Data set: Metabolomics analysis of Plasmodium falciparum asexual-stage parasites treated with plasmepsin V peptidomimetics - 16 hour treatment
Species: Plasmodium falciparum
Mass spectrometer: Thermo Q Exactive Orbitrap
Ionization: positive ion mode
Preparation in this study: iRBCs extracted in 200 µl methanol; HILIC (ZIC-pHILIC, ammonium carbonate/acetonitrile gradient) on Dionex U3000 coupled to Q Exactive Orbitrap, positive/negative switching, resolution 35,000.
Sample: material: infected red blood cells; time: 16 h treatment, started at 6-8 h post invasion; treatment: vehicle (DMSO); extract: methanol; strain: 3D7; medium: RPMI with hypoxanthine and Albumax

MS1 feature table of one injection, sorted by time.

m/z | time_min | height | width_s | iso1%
771.568 | 5.43 | 4.0e4 | 5 | -
172.116 | 5.43 | 4.0e4 | 6 | -
946.792 | 5.45 | 1.2e5 | 173 | -
90.633 | 5.45 | 8.3e4 | 22 | -
146.060 | 5.45 | 5.8e4 | 11 | -
643.525 | 5.45 | 5.7e4 | 5 | -
877.801 | 5.45 | 4.7e4 | 39 | -
475.873 | 5.45 | 3.7e4 | 46 | -
163.075 | 5.45 | 3.4e4 | 10 | -
150.026 | 5.45 | 3.4e4 | 6 | -
614.809 | 5.48 | 6.9e4 | 21 | -
351.250 | 5.48 | 4.1e4 | 18 | -
822.793 | 5.49 | 1.0e5 | 157 | -
398.884 | 5.49 | 8.3e4 | 104 | -
466.843 | 5.49 | 4.5e4 | 16 | -
447.849 | 5.49 | 3.7e4 | 11 | -
675.340 | 5.49 | 3.4e4 | 27 | -
948.774 | 5.53 | 3.5e4 | 22 | -
902.812 | 5.54 | 5.2e4 | 16 | -
671.614 | 5.54 | 4.5e4 | 6 | -
174.055 | 5.54 | 4.2e4 | 28 | -
435.855 | 5.56 | 4.5e4 | 3 | -
1030.776 | 5.57 | 1.1e5 | 172 | -
128.943 | 5.59 | 5.2e4 | 9 | -
633.849 | 5.59 | 4.3e4 | 9 | -
236.922 | 5.59 | 3.7e4 | 7 | -
236.180 | 5.60 | 3.9e4 | 9 | -
506.873 | 5.62 | 6.0e4 | 9 | -
495.883 | 5.62 | 5.1e4 | 47 | -
239.089 | 5.62 | 4.8e4 | 5 | -
236.072 | 5.62 | 4.6e4 | 4 | -
163.075 | 5.62 | 4.2e4 | 6 | -
87.735 | 5.62 | 4.2e4 | 12 | -
90.744 | 5.62 | 4.2e4 | 9 | -
695.849 | 5.62 | 3.5e4 | 6 | -
818.712 | 5.64 | 7.3e4 | 75 | -
185.128 | 5.64 | 6.7e4 | 60 | -
904.825 | 5.64 | 3.8e4 | 9 | -
776.614 | 5.64 | 3.7e4 | 11 | -
876.798 | 5.65 | 7.2e4 | 48 | -
885.794 | 5.65 | 5.8e4 | 12 | -
900.799 | 5.65 | 5.3e4 | 25 | -
220.118 | 5.65 | 4.7e4 | 17 | -
878.811 | 5.65 | 3.5e4 | 29 | -
537.874 | 5.67 | 6.5e4 | 12 | -
780.800 | 5.67 | 4.3e4 | 9 | -
762.512 | 5.68 | 3.5e4 | 4 | -
957.782 | 5.70 | 7.2e4 | 32 | -
128.971 | 5.70 | 5.3e4 | 12 | -
874.787 | 5.71 | 5.2e4 | 27 | -
128.943 | 5.71 | 4.9e4 | 10 | -
128.934 | 5.71 | 3.9e4 | 7 | -
937.774 | 5.73 | 6.4e4 | 17 | -
645.541 | 5.75 | 4.5e4 | 8 | -
717.831 | 5.75 | 4.5e4 | 21 | -
611.867 | 5.76 | 3.4e4 | 44 | -
850.783 | 5.78 | 4.7e4 | 30 | -
392.287 | 5.79 | 6.1e4 | 26 | -
393.863 | 5.81 | 6.8e4 | 10 | -
128.070 | 5.81 | 4.1e4 | 5 | -
298.096 | 5.83 | 5.5e4 | 45 | -
634.649 | 5.83 | 3.4e4 | 4 | -
539.846 | 5.84 | 3.5e4 | 14 | -
924.799 | 5.84 | 3.5e4 | 16 | -
90.744 | 5.86 | 4.4e4 | 13 | -
381.878 | 5.87 | 3.8e4 | 4 | -
928.754 | 5.87 | 3.7e4 | 28 | -
617.510 | 5.87 | 3.5e4 | 8 | -
658.773 | 5.89 | 8.9e4 | 66 | -
581.837 | 5.89 | 4.4e4 | 9 | -
196.132 | 5.89 | 3.8e4 | 18 | -
128.962 | 5.91 | 5.9e4 | 18 | -
1262.715 | 5.91 | 4.5e4 | 6 | -
858.650 | 5.91 | 4.0e4 | 6 | -
246.169 | 5.91 | 3.4e4 | 9 | -
838.684 | 5.92 | 1.5e5 | 88 | -
90.633 | 5.92 | 8.9e4 | 68 | -
251.164 | 5.92 | 5.7e4 | 7 | -
592.797 | 5.92 | 3.6e4 | 9 | -
698.792 | 5.94 | 5.7e4 | 9 | -
128.943 | 5.94 | 5.2e4 | 9 | -
87.518 | 5.95 | 4.5e4 | 24 | -
791.551 | 5.95 | 4.3e4 | 16 | -
1063.749 | 5.97 | 4.7e4 | 56 | -
169.949 | 5.97 | 4.6e4 | 21 | -
90.744 | 5.97 | 4.4e4 | 6 | -
782.774 | 5.97 | 4.2e4 | 10 | -
781.548 | 5.97 | 3.5e4 | 8 | -
1116.733 | 5.99 | 3.5e4 | 16 | -
399.347 | 6.00 | 3.6e4 | 8 | -
759.321 | 6.02 | 3.8e4 | 9 | -
398.340 | 6.02 | 3.4e4 | 14 | -
832.311 | 6.03 | 3.8e4 | 11 | -
812.550 | 6.05 | 8.8e4 | 8 | -
853.791 | 6.05 | 7.9e4 | 15 | -
979.767 | 6.05 | 5.7e4 | 10 | -
810.656 | 6.05 | 4.0e4 | 13 | -
134.081 | 6.05 | 3.8e4 | 13 | -
779.832 | 6.05 | 3.6e4 | 27 | -
579.864 | 6.07 | 8.5e4 | 101 | -
112.087 | 6.07 | 5.4e4 | 32 | -
612.836 | 6.07 | 4.3e4 | 46 | -
130.086 | 6.07 | 4.0e4 | 16 | -
317.171 | 6.07 | 3.9e4 | 13 | -
152.128 | 6.07 | 3.7e4 | 14 | -
790.320 | 6.07 | 3.3e4 | 17 | -
836.672 | 6.08 | 1.8e5 | 108 | -
87.518 | 6.10 | 4.1e4 | 7 | -
407.345 | 6.11 | 3.7e4 | 15 | -
1094.749 | 6.13 | 6.4e4 | 92 | -
857.646 | 6.16 | 7.2e4 | 63 | -
1220.723 | 6.16 | 7.0e4 | 110 | -
885.292 | 6.16 | 4.2e4 | 13 | -
128.943 | 6.18 | 4.6e4 | 19 | -
968.774 | 6.21 | 1.6e5 | 141 | -
1178.730 | 6.21 | 5.9e4 | 34 | -
87.518 | 6.26 | 3.7e4 | 10 | -
831.810 | 6.29 | 1.1e5 | 110 | -
873.801 | 6.31 | 9.4e4 | 98 | -
812.547 | 6.31 | 8.4e4 | 48 | -
643.837 | 6.31 | 7.9e4 | 91 | -
859.659 | 6.31 | 5.4e4 | 110 | -
696.816 | 6.31 | 4.9e4 | 22 | -
801.312 | 6.31 | 3.6e4 | 13 | -
128.936 | 6.34 | 4.4e4 | 9 | -
1178.731 | 6.35 | 4.4e4 | 30 | -
1189.720 | 6.35 | 3.8e4 | 44 | -
194.084 | 6.39 | 3.8e4 | 9 | -
1010.766 | 6.40 | 9.8e4 | 122 | -
915.793 | 6.40 | 7.3e4 | 112 | -
128.943 | 6.40 | 4.1e4 | 15 | -
1032.747 | 6.40 | 4.0e4 | 7 | -
1083.756 | 6.40 | 3.5e4 | 76 | -
1136.740 | 6.42 | 9.0e4 | 125 | -
1074.738 | 6.42 | 5.1e4 | 69 | -
700.626 | 6.42 | 4.1e4 | 16 | -
884.792 | 6.43 | 2.4e5 | 174 | -
506.874 | 6.45 | 5.6e4 | 7 | -
393.863 | 6.45 | 4.6e4 | 27 | -
128.962 | 6.45 | 4.6e4 | 13 | -
1105.741 | 6.45 | 4.5e4 | 11 | -
1147.730 | 6.45 | 3.9e4 | 19 | -
790.321 | 6.45 | 3.9e4 | 6 | -
937.775 | 6.47 | 7.2e4 | 86 | -
843.302 | 6.47 | 4.5e4 | 12 | -
466.844 | 6.47 | 3.9e4 | 19 | -
747.829 | 6.48 | 1.1e5 | 134 | -
926.785 | 6.50 | 1.1e5 | 142 | -
1041.766 | 6.50 | 5.1e4 | 85 | -
800.810 | 6.51 | 2.7e5 | 174 | -
592.799 | 6.53 | 4.3e4 | 34 | -
990.756 | 6.56 | 7.1e4 | 87 | -
1052.758 | 6.58 | 1.3e5 | 141 | -
875.778 | 6.58 | 3.7e4 | 18 | -
780.801 | 6.60 | 4.5e4 | 14 | -
1116.735 | 6.60 | 3.7e4 | 10 | -
590.856 | 6.61 | 9.5e4 | 146 | -
429.375 | 6.61 | 4.0e4 | 51 | -
927.285 | 6.61 | 3.3e4 | 19 | -
727.819 | 6.63 | 7.7e4 | 96 | -
130.159 | 6.63 | 7.6e4 | 114 | -
128.943 | 6.63 | 3.8e4 | 23 | -
948.769 | 6.64 | 4.0e4 | 67 | -
401.245 | 6.64 | 3.6e4 | 6 | -
842.800 | 6.66 | 1.3e5 | 101 | -
612.835 | 6.68 | 4.4e4 | 5 | -
250.188 | 6.69 | 4.8e4 | 70 | -
187.180 | 6.71 | 4.3e4 | 37 | -
146.980 | 6.74 | 1.3e5 | 98 | -
621.855 | 6.76 | 1.1e5 | 128 | -
170.081 | 6.76 | 8.6e4 | 61 | -
700.625 | 6.76 | 3.4e4 | 20 | -
304.248 | 6.79 | 3.8e4 | 56 | -
674.837 | 6.81 | 1.2e5 | 151 | 14
128.963 | 6.82 | 4.9e4 | 16 | -
265.179 | 6.84 | 3.6e4 | 48 | -
811.798 | 6.92 | 6.8e4 | 80 | -
592.799 | 6.92 | 3.9e4 | 30 | -
144.982 | 6.94 | 3.0e5 | 94 | -
1021.757 | 6.94 | 6.1e4 | 53 | -
475.325 | 6.94 | 3.6e4 | 21 | -
158.154 | 6.95 | 4.3e4 | 83 | -
864.782 | 6.95 | 4.2e4 | 21 | -
228.179 | 6.97 | 1.0e5 | 9 | -
1158.720 | 6.97 | 3.9e4 | 51 | -
151.096 | 6.99 | 1.6e5 | 12 | -
696.814 | 6.99 | 3.6e4 | 5 | -
517.864 | 6.99 | 3.5e4 | 20 | -
999.775 | 7.00 | 7.1e4 | 86 | -
168.123 | 7.00 | 6.2e4 | 14 | -
317.171 | 7.00 | 4.4e4 | 15 | -
760.790 | 7.00 | 4.2e4 | 65 | -
705.837 | 7.02 | 1.2e5 | 131 | -
128.961 | 7.02 | 4.1e4 | 33 | -
758.819 | 7.05 | 1.4e5 | 92 | -
128.963 | 7.05 | 4.1e4 | 29 | -
365.206 | 7.05 | 3.8e4 | 34 | -
466.845 | 7.05 | 3.8e4 | 31 | -
128.970 | 7.05 | 3.5e4 | 23 | -
895.783 | 7.07 | 6.7e4 | 36 | -
